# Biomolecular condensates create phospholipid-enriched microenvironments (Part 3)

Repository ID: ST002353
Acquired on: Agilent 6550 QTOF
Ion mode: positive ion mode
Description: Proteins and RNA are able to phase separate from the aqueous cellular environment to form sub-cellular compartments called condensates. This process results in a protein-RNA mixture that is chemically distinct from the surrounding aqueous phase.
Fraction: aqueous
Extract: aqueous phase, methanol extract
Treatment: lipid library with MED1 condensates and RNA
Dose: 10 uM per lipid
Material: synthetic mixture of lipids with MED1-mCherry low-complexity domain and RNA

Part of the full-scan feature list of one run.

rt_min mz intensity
9.24 511.446 5.9e3
9.26 418.389 3.1e4
9.26 238.151 2.6e4
9.26 641.109 2.2e4
9.26 398.398 2.0e4
9.26 220.145 1.8e4
9.26 1047.034 1.8e4
9.26 372.996 1.8e4
9.26 524.022 1.7e4
9.26 523.023 1.4e4
9.26 429.332 1.4e4
9.26 385.265 1.3e4
9.26 1045.038 1.2e4
9.26 716.493 1.2e4
9.26 427.385 1.1e4
9.26 407.071 1.0e4
9.26 857.601 8.9e3
9.26 720.012 8.5e3
9.26 398.230 7.8e3
9.26 166.123 7.5e3
9.26 698.527 7.4e3
9.26 218.140 7.1e3
9.26 525.513 6.9e3
9.26 398.354 6.9e3
9.26 1051.031 6.7e3
9.26 497.466 6.2e3
9.26 483.451 6.0e3
9.26 499.411 5.8e3
9.26 1069.017 5.7e3
9.26 245.199 5.7e3
9.26 429.294 5.5e3
9.26 491.492 4.9e3
9.28 443.347 1.2e4
9.28 239.160 1.2e4
9.28 249.073 1.1e4
9.28 356.351 9.5e3
9.28 497.431 7.7e3
9.28 328.284 7.7e3
9.28 397.374 7.5e3
9.28 372.383 6.8e3
9.28 439.421 6.6e3
9.28 272.258 5.8e3
9.28 238.225 5.7e3
9.29 353.258 1.9e4
9.29 397.343 1.8e4
9.29 411.390 8.4e3
9.29 401.337 8.2e3
9.29 884.023 6.5e3
9.29 234.221 5.3e3
9.31 388.394 2.8e4
9.31 719.010 2.5e4
9.31 395.256 1.9e4
9.31 345.238 1.5e4
9.31 164.092 1.2e4
9.31 376.358 9.0e3
9.31 443.235 8.4e3
9.31 342.292 7.9e3
9.31 427.315 7.0e3
9.31 361.235 6.5e3
9.31 399.402 6.3e3
9.31 825.517 5.7e3
9.31 513.426 5.6e3
9.31 373.236 5.3e3
9.32 421.343 2.3e4
9.32 715.490 2.2e4
9.32 467.109 1.8e4
9.32 507.087 8.0e3
9.32 975.666 7.1e3
9.32 463.462 6.4e3
9.32 428.365 6.4e3
9.32 388.309 6.2e3
9.32 425.406 6.0e3
9.34 315.228 2.8e4
9.34 446.260 2.1e4
9.34 355.259 9.2e3
9.34 356.319 8.9e3
9.34 370.313 8.8e3
9.34 469.434 7.4e3
9.34 604.526 6.7e3
9.34 262.105 6.2e3
9.36 340.358 3.0e4
9.36 451.216 1.1e4
9.36 487.301 9.9e3
9.37 858.329 3.5e4
9.37 348.327 2.6e4
9.37 666.274 1.3e4
9.37 327.222 7.3e3
9.37 440.406 7.0e3
9.37 396.321 5.5e3
9.37 417.295 5.2e3
9.39 173.092 3.1e4
9.39 299.238 2.3e4
9.39 131.082 1.7e4
9.39 106.050 1.2e4
9.39 880.311 1.0e4
9.39 216.138 6.4e3
9.39 403.280 6.0e3
9.39 250.219 5.7e3
9.39 435.390 5.6e3
9.39 455.347 5.1e3
9.41 297.161 1.2e4
9.41 328.320 1.2e4
9.41 630.269 7.1e3
9.41 495.451 5.6e3
9.42 394.320 1.8e4
9.42 379.183 1.3e4
9.42 123.081 9.6e3
9.42 565.084 7.2e3
9.42 279.205 7.1e3
9.42 338.241 5.6e3
9.44 309.041 2.6e4
9.44 496.340 1.3e4
9.44 332.109 1.2e4
9.44 395.314 1.1e4
9.44 176.140 8.2e3
9.44 340.083 7.3e3
9.44 427.280 6.5e3
9.44 222.186 5.0e3
9.46 198.150 3.0e4
9.46 366.293 2.8e4
9.46 242.284 2.6e4
9.46 242.176 2.4e4
9.46 342.015 2.4e4
9.46 267.215 1.9e4
9.46 656.104 1.1e4
9.46 298.310 9.6e3
9.46 232.155 9.1e3
9.46 243.171 9.1e3
9.47 356.011 2.7e4
9.47 298.347 1.4e4
9.49 234.208 1.9e4
9.54 660.119 2.6e4
9.56 314.306 3.4e4
9.56 203.104 2.7e4
9.61 828.517 3.1e4
9.61 127.050 2.9e4
9.62 423.277 2.3e4
9.64 411.047 2.8e4
9.65 611.098 2.0e4
9.67 235.093 2.4e4
9.69 286.274 2.5e4
9.71 330.336 1.8e4
9.72 474.269 1.8e4
9.72 233.190 1.6e4
9.74 254.175 2.4e4
9.74 258.279 2.2e4
9.74 301.215 1.7e4
9.74 383.327 1.7e4
9.74 198.150 1.7e4
9.74 462.363 1.6e4
9.74 395.255 1.5e4
9.75 346.017 2.7e4
9.75 244.264 2.2e4
9.75 213.185 1.7e4
9.75 413.337 1.7e4
9.75 200.237 1.6e4
9.75 638.110 1.2e4
9.77 495.417 2.7e4
9.77 629.154 2.1e4
9.77 402.357 1.8e4
9.77 306.130 1.7e4
9.77 342.015 1.7e4
9.77 317.056 1.6e4
9.77 185.092 1.5e4
9.77 462.393 1.4e4
9.77 400.378 1.3e4
9.79 214.180 3.6e4
9.79 478.389 3.5e4
9.79 260.166 2.6e4
9.79 376.357 2.5e4
9.79 370.260 2.4e4
9.79 124.077 2.3e4
9.79 327.264 2.2e4
9.79 343.259 2.1e4
9.79 258.242 2.0e4
9.79 331.055 2.0e4
9.79 309.041 1.9e4
9.79 641.109 1.9e4
9.79 299.237 1.9e4
9.79 339.229 1.7e4
9.79 209.198 1.7e4
9.79 199.169 1.6e4
9.79 902.553 1.6e4
9.79 922.010 1.5e4
9.79 241.217 1.5e4
9.79 60.063 1.4e4
9.79 387.285 1.3e4
9.79 371.319 1.3e4
9.79 397.343 1.3e4
9.79 368.096 1.3e4
9.79 715.489 1.3e4
9.79 185.154 1.3e4
9.79 287.197 1.3e4
9.79 373.270 1.2e4
9.79 238.116 1.1e4
9.79 371.076 1.1e4
9.79 539.444 1.1e4
9.79 249.193 9.7e3
9.80 302.306 2.7e4
9.80 357.274 2.2e4
